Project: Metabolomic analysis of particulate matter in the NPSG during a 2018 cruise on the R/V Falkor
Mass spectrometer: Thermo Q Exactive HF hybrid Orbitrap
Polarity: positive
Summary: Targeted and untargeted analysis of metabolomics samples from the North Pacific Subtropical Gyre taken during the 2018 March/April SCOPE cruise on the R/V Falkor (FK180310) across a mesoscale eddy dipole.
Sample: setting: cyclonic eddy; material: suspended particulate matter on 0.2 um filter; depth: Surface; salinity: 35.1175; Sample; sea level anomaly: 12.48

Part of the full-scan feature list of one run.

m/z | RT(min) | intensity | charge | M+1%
308.207 | 5.98 | 8.6e4 | - | -
133.101 | 5.98 | 8.6e4 | - | -
207.102 | 5.98 | 8.5e4 | - | -
266.223 | 5.98 | 7.8e4 | - | -
237.112 | 5.98 | 7.2e4 | - | -
291.144 | 5.98 | 6.4e4 | - | -
457.241 | 5.98 | 5.8e4 | - | -
112.084 | 5.99 | 1.0e5 | - | -
170.970 | 5.99 | 7.9e4 | - | -
236.149 | 5.99 | 7.4e4 | - | -
330.191 | 5.99 | 7.0e4 | - | -
107.086 | 6.01 | 2.1e5 | - | -
213.149 | 6.01 | 1.6e5 | - | -
91.030 | 6.01 | 1.2e5 | - | -
287.148 | 6.01 | 1.0e5 | - | -
266.160 | 6.01 | 9.4e4 | - | -
198.149 | 6.01 | 9.0e4 | - | -
295.153 | 6.01 | 7.8e4 | - | -
313.126 | 6.01 | 7.6e4 | - | -
390.249 | 6.01 | 7.6e4 | - | -
380.228 | 6.02 | 3.0e5 | - | -
149.023 | 6.02 | 2.7e5 | - | -
392.228 | 6.02 | 2.6e5 | - | -
320.207 | 6.02 | 2.5e5 | - | -
99.081 | 6.02 | 1.9e5 | - | -
264.144 | 6.02 | 1.9e5 | - | -
267.159 | 6.02 | 1.6e5 | - | -
81.070 | 6.02 | 1.6e5 | - | -
195.102 | 6.02 | 1.5e5 | - | -
255.159 | 6.02 | 1.4e5 | - | -
253.143 | 6.02 | 1.4e5 | - | -
352.197 | 6.02 | 1.4e5 | - | -
315.180 | 6.02 | 1.2e5 | - | -
251.127 | 6.02 | 1.1e5 | - | -
226.107 | 6.02 | 1.1e5 | - | -
391.284 | 6.02 | 1.1e5 | - | -
378.249 | 6.02 | 1.0e5 | - | -
245.139 | 6.02 | 9.9e4 | - | -
225.149 | 6.02 | 9.6e4 | - | -
396.223 | 6.02 | 9.6e4 | - | -
231.123 | 6.02 | 9.3e4 | - | -
385.221 | 6.02 | 8.5e4 | - | -
259.118 | 6.02 | 7.8e4 | - | -
231.116 | 6.02 | 7.8e4 | - | -
344.207 | 6.02 | 7.8e4 | - | -
268.154 | 6.02 | 7.6e4 | - | -
315.301 | 6.02 | 7.6e4 | - | -
454.265 | 6.02 | 7.6e4 | - | -
329.196 | 6.02 | 7.6e4 | - | -
237.911 | 6.02 | 7.5e4 | - | -
381.189 | 6.02 | 7.4e4 | - | -
172.133 | 6.02 | 7.4e4 | - | -
404.264 | 6.02 | 7.3e4 | - | -
228.160 | 6.02 | 7.3e4 | - | -
345.190 | 6.02 | 7.3e4 | - | -
184.105 | 6.02 | 7.0e4 | - | -
336.326 | 6.02 | 6.9e4 | - | -
139.123 | 6.02 | 6.3e4 | - | -
93.041 | 6.02 | 6.1e4 | - | -
188.092 | 6.02 | 5.6e4 | - | -
436.254 | 6.04 | 1.0e5 | - | -
199.133 | 6.07 | 9.1e4 | - | -
93.138 | 6.07 | 7.6e4 | - | -
139.087 | 6.07 | 6.5e4 | - | -
106.066 | 6.07 | 6.5e4 | - | -
113.071 | 6.07 | 5.8e4 | - | -
88.040 | 6.07 | 5.1e4 | - | -
139.143 | 6.08 | 2.5e5 | - | -
308.170 | 6.08 | 2.2e5 | - | -
241.107 | 6.08 | 1.3e5 | - | -
135.081 | 6.08 | 1.3e5 | - | -
357.190 | 6.08 | 1.0e5 | - | -
304.212 | 6.08 | 9.8e4 | - | -
227.212 | 6.08 | 8.7e4 | - | -
253.180 | 6.08 | 7.9e4 | - | -
152.082 | 6.08 | 7.5e4 | - | -
281.138 | 6.08 | 6.7e4 | - | -
117.992 | 6.08 | 6.6e4 | - | -
379.215 | 6.08 | 6.1e4 | - | -
243.123 | 6.10 | 2.0e5 | - | -
255.122 | 6.10 | 1.7e5 | - | -
151.123 | 6.10 | 1.4e5 | - | -
205.097 | 6.10 | 1.2e5 | - | -
420.259 | 6.10 | 1.2e5 | - | -
226.180 | 6.10 | 9.7e4 | - | -
202.108 | 6.10 | 8.6e4 | - | -
138.137 | 6.10 | 7.6e4 | - | -
257.101 | 6.10 | 5.6e4 | - | -
222.149 | 6.10 | 5.5e4 | - | -
127.076 | 6.11 | 3.1e5 | - | -
125.060 | 6.11 | 2.8e5 | - | -
215.128 | 6.11 | 2.3e5 | - | -
241.144 | 6.11 | 2.0e5 | - | -
239.128 | 6.11 | 1.8e5 | - | -
188.071 | 6.11 | 1.7e5 | - | -
172.097 | 6.11 | 1.5e5 | - | -
382.244 | 6.11 | 1.2e5 | - | -
273.133 | 6.11 | 1.2e5 | - | -
147.117 | 6.11 | 9.9e4 | - | -
325.201 | 6.11 | 8.7e4 | - | -
96.081 | 6.11 | 8.0e4 | - | -
275.149 | 6.11 | 8.0e4 | - | -
191.107 | 6.11 | 7.6e4 | - | -
143.107 | 6.11 | 7.1e4 | - | -
153.102 | 6.11 | 6.4e4 | - | -
317.160 | 6.11 | 6.3e4 | - | -
125.096 | 6.13 | 3.0e5 | - | -
276.196 | 6.13 | 2.4e5 | - | -
85.029 | 6.13 | 6.7e4 | - | -
318.228 | 6.13 | 6.3e4 | - | -
232.191 | 6.13 | 5.3e4 | - | -
185.117 | 6.14 | 1.6e5 | - | -
394.207 | 6.16 | 6.2e4 | - | -
179.107 | 6.17 | 2.9e5 | - | -
378.212 | 6.17 | 2.5e5 | - | -
135.117 | 6.17 | 1.1e5 | - | -
205.090 | 6.17 | 1.0e5 | - | -
231.116 | 6.17 | 5.9e4 | - | -
339.180 | 6.17 | 5.3e4 | - | -
290.160 | 6.19 | 3.2e5 | - | -
155.107 | 6.19 | 3.2e5 | - | -
112.076 | 6.19 | 3.0e5 | - | -
195.138 | 6.19 | 2.5e5 | - | -
348.202 | 6.19 | 2.1e5 | - | -
111.044 | 6.19 | 2.0e5 | - | -
229.144 | 6.19 | 1.8e5 | - | -
246.170 | 6.19 | 1.7e5 | - | -
169.134 | 6.19 | 1.4e5 | - | -
232.154 | 6.19 | 1.4e5 | - | -
151.148 | 6.19 | 1.1e5 | - | -
232.118 | 6.19 | 8.7e4 | - | -
221.117 | 6.19 | 8.1e4 | - | -
272.149 | 6.19 | 7.8e4 | - | -
185.154 | 6.19 | 7.2e4 | - | -
208.116 | 6.19 | 7.0e4 | - | -
136.076 | 6.19 | 6.6e4 | - | -
173.117 | 6.19 | 6.3e4 | - | -
404.264 | 6.19 | 6.1e4 | - | -
243.159 | 6.19 | 5.9e4 | - | -
310.311 | 6.19 | 5.3e4 | - | -
161.133 | 6.19 | 5.2e4 | - | -
274.129 | 6.19 | 5.2e4 | - | -
141.091 | 6.20 | 3.3e5 | - | -
347.145 | 6.20 | 3.3e5 | 1 | 16
165.091 | 6.20 | 2.7e5 | - | -
199.097 | 6.20 | 2.1e5 | - | -
250.129 | 6.20 | 1.4e5 | - | -
408.223 | 6.20 | 1.1e5 | - | -
422.239 | 6.20 | 8.3e4 | - | -
294.155 | 6.20 | 8.3e4 | - | -
408.259 | 6.20 | 7.9e4 | - | -
153.127 | 6.20 | 7.7e4 | - | -
203.092 | 6.20 | 7.1e4 | - | -
323.187 | 6.20 | 5.2e4 | - | -
239.164 | 6.22 | 9.7e4 | - | -
331.175 | 6.22 | 8.7e4 | - | -
223.169 | 6.22 | 5.3e4 | - | -
183.138 | 6.23 | 7.8e4 | - | -
244.191 | 6.23 | 6.0e4 | - | -
289.165 | 6.25 | 6.0e4 | - | -
303.155 | 6.26 | 2.8e5 | - | -
119.069 | 6.26 | 5.6e4 | - | -
220.155 | 6.26 | 5.1e4 | - | -
94.066 | 6.28 | 2.3e5 | - | -
151.112 | 6.28 | 1.7e5 | - | -
144.102 | 6.29 | 6.0e4 | - | -
208.100 | 6.29 | 4.6e4 | - | -
185.081 | 6.31 | 2.0e5 | - | -
181.086 | 6.31 | 1.8e5 | - | -
141.031 | 6.31 | 1.4e5 | - | -
199.064 | 6.31 | 1.0e5 | - | -
316.175 | 6.31 | 9.5e4 | - | -
220.118 | 6.31 | 8.8e4 | - | -
344.207 | 6.31 | 6.6e4 | - | -
404.228 | 6.31 | 6.0e4 | - | -
225.112 | 6.33 | 1.9e5 | - | -
140.059 | 6.33 | 1.6e5 | - | -
165.128 | 6.33 | 8.5e4 | - | -
218.102 | 6.33 | 7.3e4 | - | -
183.113 | 6.33 | 6.8e4 | - | -
101.080 | 6.33 | 6.4e4 | - | -
147.080 | 6.33 | 6.4e4 | - | -
223.097 | 6.33 | 5.8e4 | - | -
424.254 | 6.33 | 5.4e4 | - | -
225.079 | 6.34 | 2.2e5 | - | -
197.154 | 6.34 | 1.1e5 | - | -
240.123 | 6.34 | 6.7e4 | - | -
244.118 | 6.34 | 5.9e4 | - | -
93.058 | 6.34 | 5.5e4 | - | -
309.169 | 6.34 | 4.9e4 | - | -
381.189 | 6.34 | 4.5e4 | - | -
239.089 | 6.37 | 5.4e4 | - | -
105.070 | 6.39 | 1.6e5 | - | -
201.025 | 6.39 | 1.2e5 | - | -
311.185 | 6.39 | 9.8e4 | - | -
390.212 | 6.39 | 8.4e4 | - | -
83.086 | 6.39 | 5.6e4 | - | -
448.254 | 6.39 | 5.3e4 | - | -
167.107 | 6.40 | 3.0e5 | - | -
177.127 | 6.40 | 1.1e5 | - | -
